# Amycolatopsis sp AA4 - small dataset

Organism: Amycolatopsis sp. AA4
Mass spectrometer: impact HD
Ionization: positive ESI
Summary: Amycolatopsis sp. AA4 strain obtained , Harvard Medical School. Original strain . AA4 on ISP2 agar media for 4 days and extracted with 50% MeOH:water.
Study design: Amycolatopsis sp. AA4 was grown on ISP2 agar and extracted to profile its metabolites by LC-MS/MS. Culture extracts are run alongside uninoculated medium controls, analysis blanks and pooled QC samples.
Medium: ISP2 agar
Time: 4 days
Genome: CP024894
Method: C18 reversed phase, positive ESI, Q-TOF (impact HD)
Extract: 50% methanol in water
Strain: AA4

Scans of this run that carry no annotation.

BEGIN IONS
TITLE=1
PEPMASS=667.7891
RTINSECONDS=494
117.065 4
365.100 3
366.108 2
380.233 3
389.246 2
438.286 6
447.284 3
467.302 4
467.807 4
496.831 3
563.375 3
612.912 2
665.438 3
667.789 100
END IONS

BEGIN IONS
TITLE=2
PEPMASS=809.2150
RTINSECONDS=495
89.029 3
157.099 4
175.113 8
186.105 3
233.157 4
409.255 3
476.287 3
490.304 3
650.923 3
737.494 4
805.539 4
807.288 3
807.565 3
809.214 100
END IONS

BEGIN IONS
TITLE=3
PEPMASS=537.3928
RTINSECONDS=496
123.054 2
176.043 2
184.964 2
195.047 2
281.283 2
282.266 10
283.275 3
299.289 1
307.104 3
365.102 2
499.270 2
535.233 1
535.324 2
537.392 100
END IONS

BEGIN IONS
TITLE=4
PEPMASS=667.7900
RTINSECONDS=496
117.065 2
157.098 3
163.038 2
176.042 2
186.103 5
233.160 3
313.185 3
365.097 6
380.240 2
409.260 2
447.283 2
467.303 5
505.328 2
667.789 100
END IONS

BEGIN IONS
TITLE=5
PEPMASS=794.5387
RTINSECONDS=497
115.050 4
117.064 6
130.136 3
133.064 4
157.079 3
157.101 5
175.113 3
186.104 4
233.157 3
365.097 3
454.273 3
607.385 3
792.521 3
794.539 100
END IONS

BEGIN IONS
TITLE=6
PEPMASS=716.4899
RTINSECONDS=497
117.067 3
175.112 5
186.105 3
233.158 4
244.152 4
365.097 4
380.241 5
438.282 4
482.315 4
505.325 4
679.460 4
709.474 4
713.423 3
716.487 100
END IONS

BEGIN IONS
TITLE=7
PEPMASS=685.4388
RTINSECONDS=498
145.027 1
179.010 1
267.040 1
365.099 3
527.150 1
679.462 2
682.129 3
682.194 3
682.455 5
682.703 2
682.804 2
683.435 15
683.623 2
685.437 100
END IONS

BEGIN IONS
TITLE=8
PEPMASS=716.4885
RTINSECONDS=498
117.063 4
365.095 5
438.278 4
453.288 3
511.332 5
518.345 3
525.352 3
598.910 3
713.442 4
713.508 4
714.227 4
714.632 4
714.979 4
716.488 100
END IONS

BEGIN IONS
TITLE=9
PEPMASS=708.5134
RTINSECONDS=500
365.098 17
439.199 13
495.262 75
496.266 27
497.268 5
551.326 100
552.331 35
553.331 5
607.389 97
608.394 52
609.397 12
663.453 81
664.458 38
665.464 11
END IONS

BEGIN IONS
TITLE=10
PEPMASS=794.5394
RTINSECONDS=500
99.053 4
115.048 5
130.071 4
130.135 9
157.100 4
175.113 8
209.112 4
371.232 4
389.239 5
505.332 4
607.398 6
663.444 6
664.459 4
794.537 100
END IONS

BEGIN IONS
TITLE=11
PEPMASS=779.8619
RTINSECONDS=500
105.042 6
117.064 5
175.110 3
233.161 6
365.098 4
519.328 5
551.320 4
607.400 7
663.452 11
664.446 5
777.256 4
777.519 4
777.572 7
779.861 100
END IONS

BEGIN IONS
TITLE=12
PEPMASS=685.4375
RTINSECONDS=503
683.436 1
685.437 100
END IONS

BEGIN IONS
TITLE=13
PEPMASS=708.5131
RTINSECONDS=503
365.096 10
439.198 15
440.201 4
495.262 87
496.264 32
551.327 100
552.331 40
553.332 8
607.390 100
608.394 54
609.398 11
663.455 89
664.459 45
665.461 10
END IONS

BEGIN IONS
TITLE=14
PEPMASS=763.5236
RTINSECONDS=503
99.053 3
101.043 100
102.046 8
117.068 3
365.101 3
409.261 2
429.283 2
433.275 2
467.303 3
504.319 3
663.452 2
759.848 3
760.177 2
760.515 5
END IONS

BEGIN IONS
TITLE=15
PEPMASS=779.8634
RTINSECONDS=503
105.042 6
122.069 5
175.115 5
345.193 3
380.237 4
551.322 6
607.391 18
663.455 17
664.461 6
671.433 3
777.016 5
777.253 8
777.518 6
779.864 100
END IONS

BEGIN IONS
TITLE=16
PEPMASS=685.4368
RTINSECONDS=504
683.432 1
685.436 100
END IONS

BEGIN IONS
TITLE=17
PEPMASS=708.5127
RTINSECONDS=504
365.097 6
439.197 11
495.262 75
496.267 25
497.268 4
551.326 100
552.329 37
553.337 6
607.389 99
608.394 44
609.395 10
663.454 80
664.457 38
665.459 7
END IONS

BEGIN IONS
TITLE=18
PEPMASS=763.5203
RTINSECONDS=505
101.043 100
102.047 5
102.100 2
365.102 3
497.311 2
759.845 2
END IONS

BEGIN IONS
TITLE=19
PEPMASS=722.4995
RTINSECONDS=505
495.262 10
496.264 3
551.327 13
552.330 4
607.391 12
608.395 5
663.454 7
664.455 5
685.437 100
686.440 29
END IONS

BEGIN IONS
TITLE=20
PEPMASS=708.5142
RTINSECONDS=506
439.199 16
440.203 4
495.263 85
496.267 30
497.267 5
551.327 100
552.329 41
553.334 7
607.391 97
608.395 42
609.397 8
663.455 75
664.457 42
665.460 8
END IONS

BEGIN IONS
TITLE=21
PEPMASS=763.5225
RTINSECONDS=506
101.043 100
102.045 6
607.388 2
END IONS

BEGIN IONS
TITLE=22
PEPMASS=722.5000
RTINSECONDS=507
495.262 11
496.265 3
551.325 11
552.331 4
607.390 11
608.392 5
663.454 9
664.461 4
685.437 100
686.440 30
END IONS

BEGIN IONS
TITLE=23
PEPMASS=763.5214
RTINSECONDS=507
97.047 2
101.043 100
102.044 5
365.096 3
496.329 2
504.322 2
760.180 4
END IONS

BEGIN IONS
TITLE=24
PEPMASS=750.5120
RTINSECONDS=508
86.066 12
115.049 3
117.065 2
157.100 2
175.115 2
380.240 2
504.823 2
505.333 3
607.387 4
663.457 6
679.459 2
748.498 3
748.541 3
750.511 100
END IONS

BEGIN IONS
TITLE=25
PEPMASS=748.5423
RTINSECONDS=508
86.066 100
117.064 55
365.092 47
447.293 42
533.344 40
551.325 43
562.364 46
563.372 41
607.382 44
621.420 46
637.414 43
663.459 56
745.165 45
745.502 51
END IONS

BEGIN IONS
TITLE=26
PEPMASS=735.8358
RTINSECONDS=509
72.051 3
157.079 3
233.157 3
365.099 4
409.257 3
447.287 4
525.349 4
527.151 4
663.451 5
733.229 6
733.498 5
733.547 6
733.740 4
735.837 100
END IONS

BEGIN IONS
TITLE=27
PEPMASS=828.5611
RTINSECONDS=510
99.050 5
117.065 6
157.099 5
164.073 4
175.112 8
233.159 5
365.098 4
505.316 4
563.366 4
592.379 4
679.447 4
765.517 5
825.041 6
828.561 100
END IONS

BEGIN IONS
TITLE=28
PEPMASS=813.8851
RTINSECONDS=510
99.052 7
115.047 4
157.101 3
173.076 3
186.102 5
244.148 3
283.819 3
365.099 5
447.281 3
527.160 4
584.375 3
810.784 3
811.683 4
813.888 100
END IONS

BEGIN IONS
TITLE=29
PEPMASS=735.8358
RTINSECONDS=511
117.065 5
366.219 4
409.258 6
525.848 3
540.847 3
569.376 4
663.441 4
679.459 4
732.982 8
733.232 6
733.437 4
733.550 8
733.731 4
735.836 100
END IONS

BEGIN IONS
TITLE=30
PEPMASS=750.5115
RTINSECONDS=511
86.067 7
133.061 4
215.127 5
233.157 4
380.242 3
389.246 4
417.256 6
504.322 4
527.156 5
561.361 3
679.472 3
737.511 4
748.512 4
750.512 100
END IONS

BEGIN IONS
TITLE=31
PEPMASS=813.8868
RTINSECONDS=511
87.014 4
117.065 6
157.099 3
175.115 3
388.233 3
433.273 3
446.781 3
541.362 3
547.355 3
548.351 3
621.414 4
628.914 3
810.761 3
813.885 100
END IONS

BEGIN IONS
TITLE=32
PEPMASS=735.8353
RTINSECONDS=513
233.163 3
389.247 4
409.263 3
447.288 3
453.293 3
482.304 4
621.427 3
732.982 8
733.244 9
733.487 8
733.549 6
733.745 7
734.001 4
735.836 100
END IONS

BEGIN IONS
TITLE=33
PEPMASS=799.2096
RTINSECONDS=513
99.052 3
117.065 8
118.066 3
157.100 3
165.079 3
175.112 3
176.044 4
233.157 4
380.235 3
438.285 3
467.307 3
505.331 3
519.325 3
799.209 100
END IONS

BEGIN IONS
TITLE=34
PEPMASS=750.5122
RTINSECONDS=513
86.066 9
116.053 4
157.086 5
175.110 7
194.101 4
366.216 4
438.289 6
446.276 5
527.148 6
561.363 4
689.221 8
737.498 5
747.251 5
750.512 100
END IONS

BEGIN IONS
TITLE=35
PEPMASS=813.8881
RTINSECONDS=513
117.066 4
148.038 3
157.078 3
175.110 5
206.121 3
363.186 4
365.100 6
468.302 3
496.318 4
549.344 3
554.370 4
570.361 3
811.555 5
813.891 100
END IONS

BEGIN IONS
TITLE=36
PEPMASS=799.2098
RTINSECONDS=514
87.012 3
117.065 3
233.161 3
351.211 3
365.094 3
410.252 3
505.328 5
525.335 3
548.345 3
795.439 3
796.018 3
796.277 3
796.537 3
799.209 100
END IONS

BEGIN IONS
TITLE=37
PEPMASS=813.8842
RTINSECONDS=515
99.053 3
117.065 10
157.100 4
175.112 3
351.214 3
438.786 3
447.282 4
454.293 3
466.293 3
525.349 3
525.843 3
570.866 3
689.228 3
813.883 100
END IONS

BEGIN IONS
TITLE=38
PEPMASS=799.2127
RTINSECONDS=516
87.015 3
99.053 5
115.052 3
157.099 6
175.112 4
409.261 6
447.289 3
468.301 3
555.344 3
559.521 4
577.880 3
606.891 4
797.513 3
799.211 100
END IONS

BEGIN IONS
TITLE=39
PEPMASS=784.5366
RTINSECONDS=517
99.052 3
117.065 4
122.072 3
124.060 5
186.105 5
302.198 3
365.101 3
424.274 3
497.321 3
501.299 3
634.929 3
781.029 5
781.518 3
784.536 100
END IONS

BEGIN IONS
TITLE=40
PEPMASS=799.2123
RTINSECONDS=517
157.097 5
175.110 6
186.104 4
233.159 8
365.093 3
380.231 4
389.245 5
409.257 4
461.289 4
489.325 4
496.325 6
519.835 4
559.516 4
799.210 100
END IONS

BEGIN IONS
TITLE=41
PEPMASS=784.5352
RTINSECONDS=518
99.053 4
124.061 5
157.099 3
233.157 3
313.190 3
447.283 4
505.326 3
527.163 3
559.517 5
584.375 3
781.023 6
781.512 5
781.725 4
784.536 100
END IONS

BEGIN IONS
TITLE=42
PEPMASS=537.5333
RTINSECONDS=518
281.283 15
282.266 100
283.270 22
284.272 4
299.295 24
300.298 6
537.532 3
END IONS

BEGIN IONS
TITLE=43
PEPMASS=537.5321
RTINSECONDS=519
281.283 13
282.266 100
283.269 21
299.293 20
300.298 7
537.532 3
END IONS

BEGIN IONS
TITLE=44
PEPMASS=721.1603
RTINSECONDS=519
233.158 3
365.097 4
389.235 4
409.256 3
431.274 5
447.281 4
460.291 5
552.332 3
607.397 4
685.438 12
718.479 4
718.719 3
719.467 4
721.159 100
END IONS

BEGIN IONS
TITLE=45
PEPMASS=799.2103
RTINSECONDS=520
117.063 7
157.101 5
175.112 4
313.188 3
380.236 4
409.268 4
438.282 6
467.810 4
496.825 3
554.367 3
679.458 5
795.553 6
797.417 3
799.211 100
END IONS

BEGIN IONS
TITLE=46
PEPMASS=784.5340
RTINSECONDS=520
117.062 4
124.061 6
133.061 4
186.105 4
410.257 4
447.285 3
497.316 3
526.338 3
526.840 4
559.517 4
584.380 4
781.022 6
781.257 4
784.533 100
END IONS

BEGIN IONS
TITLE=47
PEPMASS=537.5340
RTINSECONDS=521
184.959 2
281.281 17
282.266 100
283.269 21
284.278 2
299.291 26
300.296 6
365.097 2
537.535 3
END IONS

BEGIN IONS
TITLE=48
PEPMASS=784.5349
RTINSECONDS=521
99.052 3
115.046 3
124.059 4
157.100 5
352.204 3
447.289 3
559.523 4
664.458 3
679.458 3
737.494 3
780.761 3
781.013 3
781.520 5
784.536 100
END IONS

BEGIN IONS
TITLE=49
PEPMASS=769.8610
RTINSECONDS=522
117.063 3
123.018 3
177.094 3
350.213 3
365.098 5
438.281 3
446.269 3
453.287 3
563.376 4
612.912 3
679.460 3
766.524 3
767.732 3
769.857 100
END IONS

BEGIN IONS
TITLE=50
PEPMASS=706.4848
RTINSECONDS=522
175.112 3
215.127 4
365.095 15
371.230 4
380.232 3
409.257 5
438.286 4
551.323 10
607.389 12
608.394 5
663.454 15
664.450 5
703.222 3
706.483 100
END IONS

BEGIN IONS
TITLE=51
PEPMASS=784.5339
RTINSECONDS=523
117.063 6
124.061 3
175.116 5
186.102 4
233.161 4
303.187 4
438.273 4
447.283 4
584.388 4
780.776 3
781.010 8
781.275 4
781.509 4
784.533 100
END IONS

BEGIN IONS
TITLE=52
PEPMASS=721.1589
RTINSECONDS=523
117.063 4
177.098 3
364.226 3
409.256 3
554.365 3
607.407 3
608.392 5
643.412 3
663.442 5
664.437 3
679.467 3
685.444 20
700.464 3
721.159 100
END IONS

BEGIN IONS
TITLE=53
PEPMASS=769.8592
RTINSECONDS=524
99.053 3
117.064 4
244.153 2
365.095 5
424.268 3
438.280 2
475.296 5
496.334 3
504.341 2
621.419 2
737.507 2
766.516 3
767.734 2
769.859 100
END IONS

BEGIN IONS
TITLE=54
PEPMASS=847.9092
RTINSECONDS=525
99.051 5
115.050 9
117.063 7
133.063 5
157.081 5
512.331 5
540.348 4
563.358 5
611.397 4
627.409 6
665.443 5
766.508 4
845.570 5
847.908 100
END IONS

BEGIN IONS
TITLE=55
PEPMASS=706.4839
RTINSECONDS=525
273.170 3
365.097 12
389.241 4
438.276 5
447.288 3
495.266 5
551.324 5
552.333 3
607.389 10
608.389 6
663.452 14
664.459 3
679.458 4
706.483 100
END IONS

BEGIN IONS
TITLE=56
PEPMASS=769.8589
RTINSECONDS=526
99.053 4
117.064 5
157.100 4
186.105 4
253.135 4
365.093 5
475.298 5
504.328 4
505.326 5
533.352 4
554.367 4
766.510 4
767.508 3
769.858 100
END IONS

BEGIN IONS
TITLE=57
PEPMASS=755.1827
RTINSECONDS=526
99.053 3
157.097 4
175.110 4
233.163 5
380.237 4
402.256 3
424.261 4
518.342 4
527.147 5
689.215 6
751.493 4
752.483 4
753.608 5
755.184 100
END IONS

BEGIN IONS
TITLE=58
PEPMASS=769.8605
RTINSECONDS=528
99.052 3
175.112 3
365.103 3
380.239 4
446.294 3
447.284 5
467.305 4
525.342 4
598.903 3
621.406 3
766.259 3
766.523 3
767.720 5
769.859 100
END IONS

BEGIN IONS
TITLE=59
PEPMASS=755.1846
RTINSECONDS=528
133.063 4
157.097 8
197.097 4
313.190 4
365.096 5
409.252 4
447.282 4
496.341 4
527.162 6
689.215 5
752.001 5
753.456 4
753.501 4
755.180 100
END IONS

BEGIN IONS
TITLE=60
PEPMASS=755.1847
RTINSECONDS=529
186.104 3
313.185 3
365.095 4
402.252 3
424.268 4
437.188 3
482.309 3
482.809 3
527.165 5
621.427 3
689.213 6
751.991 3
752.494 4
755.183 100
END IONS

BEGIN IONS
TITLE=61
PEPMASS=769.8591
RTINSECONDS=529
117.068 4
197.097 3
365.096 6
388.231 4
409.257 7
467.305 5
475.297 4
562.379 4
577.359 4
641.942 3
695.446 4
767.493 5
767.718 4
769.859 100
END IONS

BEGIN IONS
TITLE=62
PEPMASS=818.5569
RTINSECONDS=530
81.000 3
117.065 5
157.099 5
177.102 6
410.246 4
447.289 5
479.208 3
518.345 4
526.342 4
621.412 4
769.849 4
795.533 4
815.520 9
818.557 100
END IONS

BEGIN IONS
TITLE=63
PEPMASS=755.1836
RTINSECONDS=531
157.079 5
331.197 3
365.098 4
453.282 6
453.787 4
511.842 3
525.347 3
689.216 3
709.466 3
751.475 4
751.744 7
753.450 5
753.517 5
755.180 100
END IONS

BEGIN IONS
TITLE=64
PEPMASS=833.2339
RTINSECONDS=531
99.051 8
117.064 7
157.099 5
173.080 5
175.113 7
273.174 5
410.254 5
447.290 5
547.373 5
570.367 10
621.409 6
657.448 5
781.544 6
833.232 100
END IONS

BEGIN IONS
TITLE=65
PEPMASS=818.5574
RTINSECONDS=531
117.065 4
157.101 3
215.128 7
432.261 3
438.278 5
518.338 3
527.155 5
556.361 3
661.460 4
770.262 3
815.514 4
816.538 4
817.043 4
818.557 100
END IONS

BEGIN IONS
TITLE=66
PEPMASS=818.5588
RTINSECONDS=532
99.052 4
117.064 4
175.112 4
215.127 3
273.169 4
289.193 3
490.311 3
496.324 4
496.829 3
548.344 5
613.405 3
737.511 3
817.040 4
818.556 100
END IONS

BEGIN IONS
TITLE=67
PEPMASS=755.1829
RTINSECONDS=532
115.052 3
175.114 5
228.798 3
424.768 3
437.184 3
467.306 3
471.289 3
527.150 4
651.434 3
689.215 3
752.238 3
753.599 3
753.645 4
755.181 100
END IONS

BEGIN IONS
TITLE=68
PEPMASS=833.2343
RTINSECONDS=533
115.050 5
175.112 14
255.141 5
273.170 7
353.934 6
365.098 7
451.942 7
467.300 7
491.309 6
496.333 5
556.357 5
657.933 6
831.569 9
833.234 100
END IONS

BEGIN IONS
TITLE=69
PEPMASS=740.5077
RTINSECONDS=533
99.051 3
244.147 3
365.098 7
409.258 3
417.258 3
431.270 7
489.310 3
726.232 3
736.990 7
737.248 3
737.486 10
738.460 3
738.988 3
740.509 100
END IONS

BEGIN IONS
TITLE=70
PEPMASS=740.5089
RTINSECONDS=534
179.095 4
215.126 3
233.158 4
243.136 3
313.189 4
365.092 3
429.280 3
431.272 4
525.345 4
736.986 8
737.236 6
737.490 7
738.494 4
740.509 100
END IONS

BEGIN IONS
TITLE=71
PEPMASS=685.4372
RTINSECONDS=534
184.960 3
197.093 2
202.024 3
216.906 2
225.017 2
347.087 4
365.101 7
368.221 2
527.153 2
682.465 2
683.438 35
683.589 2
683.626 4
685.437 100
END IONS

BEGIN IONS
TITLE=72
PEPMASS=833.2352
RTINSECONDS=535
99.052 10
157.100 6
233.159 8
313.184 5
365.103 7
438.287 7
460.294 4
467.297 9
527.152 6
599.388 4
715.489 4
715.970 5
795.547 4
833.234 100
END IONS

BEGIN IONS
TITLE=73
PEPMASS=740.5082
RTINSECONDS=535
365.097 5
380.236 4
389.248 4
409.259 4
438.284 4
468.302 3
736.485 4
736.736 5
736.985 15
737.240 11
737.497 13
737.626 3
738.476 4
740.506 100
END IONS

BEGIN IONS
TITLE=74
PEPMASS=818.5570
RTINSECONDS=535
99.051 3
117.064 5
157.100 3
215.131 4
365.097 7
380.244 4
439.272 3
467.302 3
525.352 3
527.147 3
689.213 3
815.526 6
817.043 3
818.557 100
END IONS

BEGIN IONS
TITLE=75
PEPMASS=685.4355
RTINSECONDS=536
89.032 3
123.018 3
181.066 3
188.084 3
252.948 4
267.023 3
315.128 3
365.098 12
401.151 3
405.237 3
489.318 3
527.154 7
683.432 46
685.437 100
END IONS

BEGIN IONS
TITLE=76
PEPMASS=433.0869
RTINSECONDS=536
90.948 4
104.967 7
123.055 4
146.980 8
162.027 6
184.960 4
207.009 8
267.032 53
268.032 7
365.096 100
366.100 10
367.105 6
430.317 4
431.321 5
END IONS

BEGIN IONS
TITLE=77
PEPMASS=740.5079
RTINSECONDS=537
272.162 3
365.103 4
380.235 5
389.241 3
438.275 4
505.330 3
527.150 4
634.930 4
736.731 4
736.989 14
737.234 14
737.497 6
738.502 4
740.507 100
END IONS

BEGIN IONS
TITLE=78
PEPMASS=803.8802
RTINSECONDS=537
175.117 3
186.106 3
233.156 3
344.205 3
365.097 7
371.234 3
389.242 3
445.266 3
468.287 2
526.339 4
584.371 3
591.899 3
739.471 3
803.885 100
END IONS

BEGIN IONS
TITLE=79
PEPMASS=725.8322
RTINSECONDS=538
186.103 5
226.935 4
365.098 4
438.276 5
438.779 6
467.304 6
527.153 7
554.880 6
663.462 4
685.438 54
686.439 24
687.441 6
722.980 4
725.830 100
END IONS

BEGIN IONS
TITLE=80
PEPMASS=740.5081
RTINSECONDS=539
99.055 3
175.111 3
176.045 5
186.103 5
233.157 4
396.722 3
409.251 4
564.374 3
736.740 3
736.991 11
737.239 7
737.501 11
738.472 3
740.507 100
END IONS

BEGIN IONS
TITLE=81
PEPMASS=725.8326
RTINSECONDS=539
226.935 4
409.254 4
467.304 4
467.798 4
495.266 4
525.339 3
527.157 3
685.434 45
686.438 17
687.446 3
722.502 4
722.736 6
724.217 3
725.834 100
END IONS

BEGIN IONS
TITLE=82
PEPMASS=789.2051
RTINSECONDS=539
99.052 6
117.066 4
123.015 4
157.102 4
175.114 3
191.108 3
365.095 5
409.259 6
489.299 4
505.327 3
527.157 4
603.403 3
787.455 11
789.204 100
END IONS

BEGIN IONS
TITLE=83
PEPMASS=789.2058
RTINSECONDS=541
99.052 5
124.060 11
125.066 3
365.097 7
387.280 4
438.287 4
503.307 4
527.153 3
785.018 4
785.688 4
787.464 9
787.545 4
787.610 3
789.205 100
END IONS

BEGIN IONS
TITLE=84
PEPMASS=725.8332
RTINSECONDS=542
226.936 6
273.173 4
291.219 4
365.096 5
380.237 6
409.253 4
438.276 5
438.784 4
447.290 4
467.306 3
685.438 22
686.447 13
722.500 4
725.832 100
END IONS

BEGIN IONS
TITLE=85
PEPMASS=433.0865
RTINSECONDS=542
90.950 5
104.967 4
158.940 4
162.028 3
164.992 4
176.994 6
203.039 6
207.005 5
267.030 55
268.038 4
365.096 100
366.101 24
430.313 5
431.253 3
END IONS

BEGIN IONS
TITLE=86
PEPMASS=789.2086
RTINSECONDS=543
117.064 2
165.076 2
192.018 3
365.096 9
380.235 3
409.263 2
438.282 3
446.283 3
467.305 4
504.322 3
563.377 3
636.421 3
787.462 4
789.205 100
END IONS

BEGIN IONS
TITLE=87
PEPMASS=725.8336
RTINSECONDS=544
117.064 5
175.112 2
186.109 2
226.935 2
313.193 2
365.090 3
438.282 3
496.324 3
527.158 8
582.380 2
685.435 18
686.453 4
723.459 3
725.833 100
END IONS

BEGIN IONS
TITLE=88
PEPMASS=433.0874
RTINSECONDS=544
104.966 6
146.980 4
158.945 3
160.997 4
203.036 4
207.006 4
213.988 3
267.031 57
268.035 7
347.084 4
365.097 100
366.097 11
367.108 6
430.318 6
END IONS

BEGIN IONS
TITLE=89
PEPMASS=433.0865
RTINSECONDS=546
90.946 6
104.965 8
146.980 6
158.940 5
176.999 3
184.871 7
207.005 3
226.936 6
267.031 54
268.034 6
305.073 4
365.096 100
366.100 19
367.107 4
END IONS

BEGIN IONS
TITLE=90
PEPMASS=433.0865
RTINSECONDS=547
90.949 6
104.965 4
158.942 10
162.030 4
176.992 5
188.996 5
203.037 4
207.007 6
226.937 4
267.031 72
268.034 8
365.095 100
366.100 17
431.250 3
END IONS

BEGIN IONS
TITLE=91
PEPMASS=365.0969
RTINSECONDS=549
90.947 29
158.942 16
162.029 4
168.028 4
169.085 4
184.868 14
203.033 4
204.075 4
206.022 4
226.935 7
322.106 4
347.085 7
363.155 4
365.097 100
END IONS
